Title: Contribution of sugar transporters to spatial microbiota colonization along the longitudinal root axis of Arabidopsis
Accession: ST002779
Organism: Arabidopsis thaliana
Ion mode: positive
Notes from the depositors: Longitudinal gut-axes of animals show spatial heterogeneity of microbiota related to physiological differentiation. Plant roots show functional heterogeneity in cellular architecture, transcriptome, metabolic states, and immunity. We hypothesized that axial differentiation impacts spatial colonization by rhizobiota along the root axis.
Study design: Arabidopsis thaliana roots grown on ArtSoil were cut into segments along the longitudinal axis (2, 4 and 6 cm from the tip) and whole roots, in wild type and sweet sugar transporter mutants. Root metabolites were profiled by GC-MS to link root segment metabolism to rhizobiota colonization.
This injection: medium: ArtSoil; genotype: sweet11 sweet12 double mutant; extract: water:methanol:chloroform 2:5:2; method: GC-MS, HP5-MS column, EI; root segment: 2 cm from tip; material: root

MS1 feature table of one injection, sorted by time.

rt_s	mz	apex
487	111.0	1.7e3
487	156.9	1.3e3
488	67.0	1.4e3
489	180.0	4.6e3
489	322.0	1.9e3
489	82.0	1.1e3
489	379.0	3.1e3
489	224.0	1.1e3
490	265.0	5.4e3
490	207.0	8.1e3
490	249.0	3.1e3
490	267.0	1.7e3
490	250.9	1.3e3
490	192.9	1.2e3
490	205.0	1.5e3
490	74.0	8.7e3
490	187.0	1.2e3
490	100.0	6.2e3
490	87.0	5.8e3
490	132.0	5.4e3
490	204.1	3.9e3
490	101.0	2.1e3
490	114.0	2.1e3
490	116.0	1.6e3
491	186.1	4.4e3
491	157.0	2.7e3
492	155.0	2.2e3
492	96.0	2.0e3
493	209.0	2.2e3
493	312.0	1.1e3
493	156.1	2.1e3
493	181.0	1.2e3
494	221.0	2.0e3
494	83.0	1.7e3
495	144.0	1.8e3
495	248.0	3.2e3
497	191.1	4.8e3
497	145.0	2.6e3
497	205.0	2.5e3
497	94.9	2.3e3
497	61.0	2.1e3
497	101.0	6.4e3
497	88.0	3.5e3
497	89.0	3.2e3
497	235.0	1.5e3
497	102.0	1.3e3
497	152.0	1.3e3
497	100.0	5.3e3
497	211.0	1.6e3
498	265.0	1.4e3
499	231.0	1.2e3
499	228.0	2.5e3
499	98.1	2.3e3
499	89.8	1.4e3
500	194.0	5.1e3
500	181.0	3.3e3
500	210.9	2.3e3
500	195.0	1.6e3
500	192.9	1.2e3
500	336.0	8.6e3
500	241.0	4.7e3
500	242.0	2.8e3
500	227.0	2.5e3
500	225.0	1.7e3
500	243.0	1.2e3
501	155.1	2.6e3
501	113.1	3.7e3
501	112.0	2.2e3
502	144.0	1.8e3
502	217.0	3.7e3
504	140.1	2.2e3
505	209.1	1.8e3
505	192.9	1.1e3
505	105.0	8.7e3
505	128.0	7.5e3
505	64.0	6.3e3
505	159.1	6.1e3
505	145.1	4.8e3
505	104.0	2.2e3
505	102.0	2.2e3
505	89.0	1.9e3
505	142.0	1.2e3
505	90.0	1.1e3
506	160.1	2.0e3
506	113.1	4.2e3
507	158.0	1.7e3
507	100.0	4.0e3
507	144.0	2.2e3
507	114.0	2.0e3
507	219.0	1.7e3
507	234.0	1.2e3
507	154.1	1.1e3
507	70.1	5.5e3
507	99.1	6.5e3
507	84.1	6.1e3
507	141.1	5.1e3
507	97.0	2.7e3
507	140.1	2.1e3
507	155.1	3.9e3
507	109.0	1.2e3
508	129.0	6.2e3
508	61.0	2.0e3
508	96.0	1.5e3
508	67.0	2.1e3
508	173.0	1.3e3
508	157.1	2.0e3
509	228.0	8.8e3
510	98.0	3.0e3
510	125.0	2.4e3
510	95.0	1.4e3
510	211.1	2.8e3
510	205.0	1.4e3
510	265.0	1.3e3
510	171.1	4.2e3
511	186.0	3.0e3
511	82.0	1.2e3
514	114.0	2.2e3
514	263.0	1.4e3
514	262.1	3.9e3
514	87.0	2.4e3
514	101.0	2.1e3
514	188.0	1.6e3
515	172.0	1.6e3
515	190.0	1.3e3
515	259.0	4.4e3
515	128.0	2.5e3
515	189.0	2.2e3
515	144.0	1.7e3
515	360.1	1.3e3
515	271.0	1.5e3
515	179.9	2.2e3
515	181.0	1.3e3
515	180.0	2.3e3
517	201.1	1.7e3
517	260.1	1.1e3
517	232.1	1.8e3
517	258.0	1.1e3
518	67.1	1.6e3
518	99.1	9.2e3
518	70.1	9.2e3
518	126.0	8.5e3
518	84.1	8.2e3
518	155.1	5.8e3
518	83.0	4.1e3
518	97.0	2.8e3
518	111.1	2.0e3
518	68.0	1.8e3
518	141.0	1.2e3
519	113.0	9.3e3
519	173.1	5.9e3
519	156.1	5.0e3
519	128.1	4.6e3
519	112.0	3.2e3
519	98.0	2.9e3
519	169.0	2.7e3
519	82.0	2.0e3
519	154.0	1.2e3
519	217.1	5.3e3
519	293.1	3.5e3
519	171.0	1.3e3
519	203.0	9.6e3
519	373.1	9.2e3
519	129.0	8.4e3
519	219.1	7.5e3
519	109.0	2.7e3
519	88.0	2.7e3
519	174.0	1.5e3
519	294.1	1.2e3
519	125.0	1.2e3
519	157.0	1.1e3
519	287.0	6.5e3
519	176.0	6.4e3
519	101.0	6.0e3
519	102.0	5.2e3
519	106.0	4.8e3
519	89.8	4.3e3
519	159.0	3.6e3
519	143.0	3.1e3
519	96.0	2.8e3
519	220.1	2.6e3
519	92.9	2.5e3
519	295.1	2.2e3
519	359.0	2.1e3
519	311.0	2.1e3
519	215.0	1.8e3
519	108.0	1.7e3
519	281.0	1.6e3
519	200.9	1.2e3
520	161.0	6.8e3
520	91.0	6.7e3
520	237.0	4.8e3
520	387.1	4.4e3
520	252.0	2.7e3
520	161.9	2.0e3
520	92.0	1.5e3
520	187.0	1.4e3
520	297.1	6.5e3
520	224.1	4.9e3
520	95.0	1.6e3
520	312.1	1.5e3
520	265.0	1.4e3
520	280.1	1.4e3
522	238.0	3.6e3
522	224.0	5.2e3
522	254.1	5.0e3
522	82.0	1.8e3
523	286.1	6.5e3
523	144.0	8.8e3
523	145.0	1.8e3
523	142.0	1.2e3
523	141.0	1.1e3
524	85.1	9.3e3
524	116.0	2.9e3
524	173.0	9.6e3
524	101.0	4.5e3
524	99.1	3.0e3
524	156.0	1.4e3
524	157.0	1.1e3
524	129.0	4.5e3
524	172.0	1.3e3
524	88.0	1.3e3
525	163.0	3.1e3
525	164.9	1.5e3
525	120.9	1.3e3
525	181.0	9.1e3
525	155.0	8.0e3
525	171.0	4.9e3
525	137.0	2.8e3
527	228.0	1.3e3
527	211.1	6.3e3
527	83.1	3.2e3
527	265.0	2.1e3
527	195.0	1.6e3
527	252.0	1.6e3
527	68.0	3.5e3
527	236.0	2.2e3
527	280.0	2.2e3
527	112.1	1.6e3
527	281.0	1.2e3
527	224.0	1.1e3
528	152.9	1.1e3
528	340.9	2.3e3
529	231.0	4.4e3
530	106.0	4.6e3
530	136.0	6.5e3
532	101.0	1.4e3
532	173.0	1.4e3
532	146.1	3.9e3
532	221.0	1.1e3
532	117.0	8.1e3
532	219.1	4.6e3
532	210.9	1.6e3
532	218.1	6.4e3
532	100.0	3.8e3
532	220.0	1.4e3
532	232.1	1.3e3
533	98.0	1.3e3
533	155.0	1.8e3
534	102.0	2.8e3
534	183.0	1.1e3
535	142.1	6.8e3
535	341.0	1.9e3
536	429.1	1.1e3
536	156.1	2.9e3
536	160.0	1.3e3
536	85.1	8.8e3
536	71.1	7.0e3
536	84.1	3.2e3
536	97.0	1.8e3
536	83.0	1.4e3
536	141.1	2.4e3
536	99.1	2.2e3
537	245.0	1.2e3
540	203.0	1.6e3
540	117.0	7.4e3
540	201.0	1.4e3
540	112.0	5.4e3
540	256.0	3.2e3
540	162.0	3.1e3
540	145.0	1.4e3
541	86.0	6.9e3
541	100.0	4.6e3
541	276.1	4.4e3
541	177.0	1.6e3
541	250.0	1.5e3
541	101.9	1.1e3
541	249.1	4.4e3
542	133.0	6.8e3
542	116.0	3.3e3
542	172.0	8.6e3
542	173.0	4.7e3
542	61.0	1.9e3
542	101.0	1.8e3
542	262.1	1.3e3
542	163.0	1.2e3
542	129.0	5.1e3
542	218.1	2.7e3
542	262.0	1.2e3
542	68.0	1.6e3
543	183.0	4.2e3
543	111.0	1.7e3
543	156.1	2.2e3
543	108.9	1.6e3
543	217.0	2.3e3
545	98.0	1.7e3
545	81.0	1.7e3
546	325.0	4.9e3
546	327.0	1.6e3
546	143.9	1.2e3
547	116.0	3.9e3
547	101.0	1.7e3
547	240.0	1.7e3
548	111.0	1.4e3
548	70.1	4.4e3
548	113.1	5.7e3
548	99.1	3.9e3
548	84.1	3.8e3
548	155.1	2.7e3
548	83.1	2.4e3
548	185.0	2.4e3
548	203.1	2.2e3
548	169.1	1.9e3
548	112.0	1.8e3
548	201.0	1.4e3
549	254.1	3.4e3
549	239.0	1.5e3
549	141.0	1.4e3
549	150.9	1.3e3
550	180.0	2.3e3
550	136.0	1.3e3
552	129.0	3.0e3
553	183.0	2.1e3
553	221.0	1.1e3
554	71.1	5.0e3
554	85.1	3.5e3
556	129.0	2.0e3
556	100.0	4.5e3
556	202.0	3.1e3
556	179.0	1.7e3
556	144.0	1.2e3
556	186.0	2.4e3
556	200.0	1.4e3
556	178.9	1.4e3
557	133.0	5.1e3
557	205.1	4.5e3
557	102.0	3.3e3
557	103.0	7.2e3
557	307.1	2.1e3
557	175.0	1.6e3
557	117.0	6.2e3
557	119.0	1.8e3
557	183.0	1.6e3
558	101.0	4.0e3
558	116.0	3.9e3
558	340.9	1.3e3
558	89.0	1.2e3
558	222.0	2.4e3
558	95.0	1.5e3
559	141.0	1.2e3
559	86.0	2.4e3
560	285.1	4.2e3
560	174.0	2.3e3
560	172.0	1.1e3
560	227.0	1.2e3
561	256.1	3.3e3
561	241.1	6.8e3
561	255.1	3.5e3
561	99.0	3.2e3
561	113.0	2.4e3
561	257.0	1.2e3
562	143.0	4.0e3
565	170.0	1.2e3
565	191.0	1.9e3
565	204.9	1.5e3
565	103.0	5.0e3
565	88.0	1.3e3
567	221.0	7.9e3
567	281.0	4.7e3
567	355.0	3.8e3
567	266.9	3.4e3
567	443.1	3.0e3
567	282.0	1.8e3
567	268.0	1.6e3
567	269.0	1.2e3
567	218.0	1.2e3
568	217.1	3.4e3
568	224.0	1.4e3
568	213.0	1.4e3
568	279.0	1.3e3
569	225.1	2.0e3
569	209.0	1.1e3
570	156.0	1.1e3
570	132.0	9.7e3
570	187.1	2.4e3
570	119.0	2.3e3
571	81.0	7.4e3
571	171.1	2.6e3
571	185.0	2.0e3
571	61.0	1.7e3
571	172.1	1.5e3
